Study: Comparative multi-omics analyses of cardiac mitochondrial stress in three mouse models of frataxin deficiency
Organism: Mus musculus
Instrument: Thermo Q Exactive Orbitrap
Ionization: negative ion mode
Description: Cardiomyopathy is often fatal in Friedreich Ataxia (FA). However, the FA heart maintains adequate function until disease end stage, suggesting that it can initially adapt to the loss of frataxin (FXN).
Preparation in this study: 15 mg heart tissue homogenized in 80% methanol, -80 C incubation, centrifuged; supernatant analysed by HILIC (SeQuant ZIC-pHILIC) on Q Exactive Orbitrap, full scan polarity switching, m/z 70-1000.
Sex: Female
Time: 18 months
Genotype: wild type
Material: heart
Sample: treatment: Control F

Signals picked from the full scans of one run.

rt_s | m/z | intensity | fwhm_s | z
757 | 292.923 | 9.1e6 | 16 | 1
757 | 99.009 | 1.1e6 | 17 | 1
757 | 214.996 | 9.6e5 | 12 | 1
757 | 414.846 | 5.9e5 | 15 | 1
757 | 117.016 | 4.2e5 | 12 | -
757 | 116.986 | 2.2e5 | 9 | -
757 | 117.054 | 1.6e5 | 16 | -
758 | 390.900 | 1.3e6 | 17 | -
758 | 512.822 | 7.1e5 | 17 | 1
758 | 156.991 | 1.7e5 | 16 | -
759 | 488.877 | 4.0e5 | 17 | -
759 | 194.938 | 2.4e5 | 15 | -
759 | 174.947 | 2.2e5 | 20 | -
759 | 586.854 | 2.2e5 | 14 | -
759 | 322.044 | 2.0e5 | 15 | -
761 | 89.024 | 6.1e6 | 16 | -
761 | 87.009 | 5.7e5 | 37 | -
761 | 74.025 | 4.1e5 | 7 | -
761 | 155.002 | 1.6e5 | 5 | -
762 | 178.973 | 2.5e5 | 47 | -
763 | 412.882 | 6.1e5 | 30 | -
763 | 314.905 | 5.1e5 | 42 | -
766 | 89.024 | 5.5e6 | 9 | -
766 | 74.025 | 4.0e5 | 206 | -
766 | 510.859 | 1.6e5 | 28 | -
767 | 135.945 | 1.7e5 | 19 | -
769 | 356.999 | 1.6e6 | 19 | 1
771 | 259.022 | 2.9e6 | 19 | 1
772 | 196.895 | 1.3e6 | 24 | -
772 | 454.976 | 2.6e5 | 17 | 1
776 | 135.030 | 2.1e5 | 23 | -
778 | 103.004 | 3.8e5 | 14 | -
780 | 89.024 | 5.6e6 | 24 | -
780 | 101.024 | 6.1e5 | 296 | -
780 | 145.014 | 3.3e5 | 14 | -
784 | 151.015 | 9.3e5 | 35 | -
784 | 216.928 | 2.7e5 | 44 | -
790 | 141.017 | 9.8e5 | 5 | -
790 | 133.009 | 3.8e5 | 9 | -
790 | 230.991 | 2.7e5 | 16 | -
790 | 252.973 | 1.7e5 | 14 | -
791 | 133.009 | 3.9e5 | 15 | -
791 | 133.018 | 2.9e5 | 13 | -
791 | 155.002 | 2.2e5 | 121 | -
791 | 133.021 | 1.8e5 | 16 | -
792 | 112.999 | 4.1e5 | 33 | -
792 | 308.992 | 1.9e5 | 10 | -
794 | 133.014 | 5.7e7 | 16 | 1
794 | 274.025 | 2.2e5 | 13 | -
795 | 88.004 | 1.1e6 | 265 | -
795 | 275.022 | 1.0e6 | 13 | 1
795 | 168.991 | 2.0e5 | 20 | -
796 | 151.015 | 1.0e6 | 220 | -
796 | 71.014 | 2.3e5 | 22 | -
796 | 460.028 | 1.9e5 | 15 | 1
796 | 132.973 | 1.6e5 | 16 | -
797 | 115.004 | 3.6e6 | 22 | 1
799 | 89.024 | 4.9e6 | 6 | -
799 | 362.051 | 1.9e6 | 14 | 1
801 | 565.047 | 1.3e6 | 14 | 1
803 | 259.022 | 5.5e6 | 15 | 1
803 | 356.999 | 1.0e6 | 17 | 1
803 | 519.052 | 5.7e5 | 13 | 1
806 | 89.024 | 5.0e6 | 9 | -
806 | 358.948 | 1.6e5 | 15 | 1
809 | 165.019 | 1.9e5 | 19 | -
811 | 505.988 | 6.3e5 | 27 | 1
811 | 402.995 | 2.2e5 | 14 | 1
818 | 89.024 | 5.0e6 | 14 | -
819 | 423.022 | 2.2e5 | 12 | 1
820 | 207.014 | 2.8e6 | 20 | 1
823 | 135.030 | 5.9e6 | 26 | 1
823 | 338.066 | 1.6e5 | 22 | 1
824 | 89.024 | 4.6e6 | 5 | -
829 | 89.024 | 4.4e6 | 8 | -
831 | 611.144 | 2.6e6 | 14 | 1
831 | 305.069 | 2.6e6 | 14 | 2
831 | 306.066 | 1.9e5 | 13 | 2
832 | 633.126 | 2.5e5 | 15 | 1
832 | 709.121 | 1.9e5 | 14 | -
834 | 195.992 | 2.0e5 | 18 | -
834 | 209.030 | 1.6e5 | 30 | -
840 | 184.985 | 3.8e5 | 22 | -
849 | 665.068 | 5.9e5 | 16 | 1
850 | 332.031 | 1.2e6 | 17 | 2
856 | 271.057 | 2.3e5 | 14 | 1
858 | 289.068 | 9.1e5 | 14 | 1
859 | 89.024 | 4.7e6 | 38 | -
863 | 205.035 | 3.3e5 | 17 | 1
864 | 88.988 | 3.7e5 | 17 | -
866 | 535.084 | 4.2e5 | 22 | 2
867 | 387.035 | 3.8e5 | 8 | 1
868 | 366.026 | 4.3e5 | 16 | 1
868 | 371.538 | 2.5e5 | 17 | 2
869 | 264.942 | 2.7e5 | 12 | -
873 | 194.927 | 4.3e6 | 13 | -
873 | 96.960 | 2.3e6 | 17 | -
873 | 196.923 | 3.7e5 | 13 | -
875 | 336.016 | 5.5e5 | 17 | 1
875 | 216.909 | 3.2e5 | 16 | -
875 | 196.885 | 2.0e5 | 17 | -
875 | 98.956 | 1.7e5 | 16 | -
876 | 205.000 | 2.6e5 | 31 | 1
883 | 138.971 | 1.7e5 | 13 | -
884 | 194.906 | 2.6e5 | 16 | -
886 | 89.024 | 4.4e6 | 16 | -
894 | 89.024 | 4.0e6 | 7 | -
898 | 173.009 | 1.5e6 | 17 | 1
898 | 129.019 | 9.9e5 | 35 | -
898 | 217.003 | 4.2e5 | 285 | 1
902 | 191.020 | 1.3e7 | 26 | 1
902 | 111.009 | 5.6e5 | 37 | 1
902 | 338.988 | 4.3e5 | 34 | 1
902 | 294.993 | 2.4e5 | 23 | 1
905 | 89.024 | 4.4e6 | 10 | -
905 | 122.025 | 4.1e5 | 121 | -
906 | 105.019 | 4.1e5 | 368 | -
910 | 201.025 | 2.0e5 | 290 | -
914 | 87.009 | 5.8e5 | 179 | -
915 | 89.024 | 4.3e6 | 43 | -
915 | 112.999 | 4.0e5 | 260 | -
920 | 230.530 | 5.9e5 | 16 | 2
920 | 462.067 | 3.8e5 | 16 | 1
931 | 122.025 | 4.2e5 | 15 | -
948 | 145.098 | 2.1e6 | 21 | 1
958 | 89.024 | 3.9e6 | 18 | -
973 | 89.024 | 3.8e6 | 7 | -
979 | 173.104 | 1.5e6 | 26 | 1
987 | 89.024 | 4.0e6 | 10 | -
987 | 122.025 | 4.2e5 | 29 | -
987 | 103.040 | 3.9e5 | 262 | -
990 | 124.040 | 3.4e5 | 415 | -
992 | 116.929 | 1.5e6 | 80 | -
994 | 134.895 | 1.4e6 | 78 | -
994 | 112.052 | 7.3e5 | 82 | -
994 | 122.025 | 4.5e5 | 5 | -
994 | 136.892 | 4.3e5 | 78 | -
995 | 117.929 | 1.8e5 | 78 | -
998 | 194.906 | 9.7e5 | 80 | -
1000 | 89.024 | 3.9e6 | 9 | -
1008 | 122.025 | 4.2e5 | 14 | -
1015 | 122.025 | 4.1e5 | 7 | -
1018 | 89.024 | 3.8e6 | 28 | -
1018 | 155.002 | 2.1e5 | 42 | -
1020 | 109.041 | 4.3e5 | 299 | -
1028 | 135.895 | 1.7e5 | 78 | -
1031 | 87.009 | 5.7e5 | 87 | -
1031 | 122.025 | 4.3e5 | 14 | 1
1036 | 112.986 | 2.5e6 | 386 | -
1036 | 110.025 | 5.2e5 | 384 | -
1036 | 127.015 | 4.1e5 | 380 | -
1036 | 114.020 | 3.7e5 | 257 | -
1036 | 137.036 | 2.2e5 | 229 | -
1037 | 89.024 | 3.9e6 | 13 | -
1043 | 89.024 | 3.8e6 | 15 | -
1043 | 122.025 | 4.6e5 | 8 | -
1043 | 131.035 | 4.2e5 | 257 | -
1044 | 129.019 | 5.7e5 | 87 | -
1044 | 127.001 | 3.9e5 | 109 | 1
1048 | 75.009 | 1.1e6 | 360 | -
1050 | 141.017 | 2.2e6 | 175 | 1
1050 | 221.025 | 7.3e5 | 217 | -
1050 | 179.014 | 6.1e5 | 198 | -
1050 | 163.025 | 5.1e5 | 446 | -
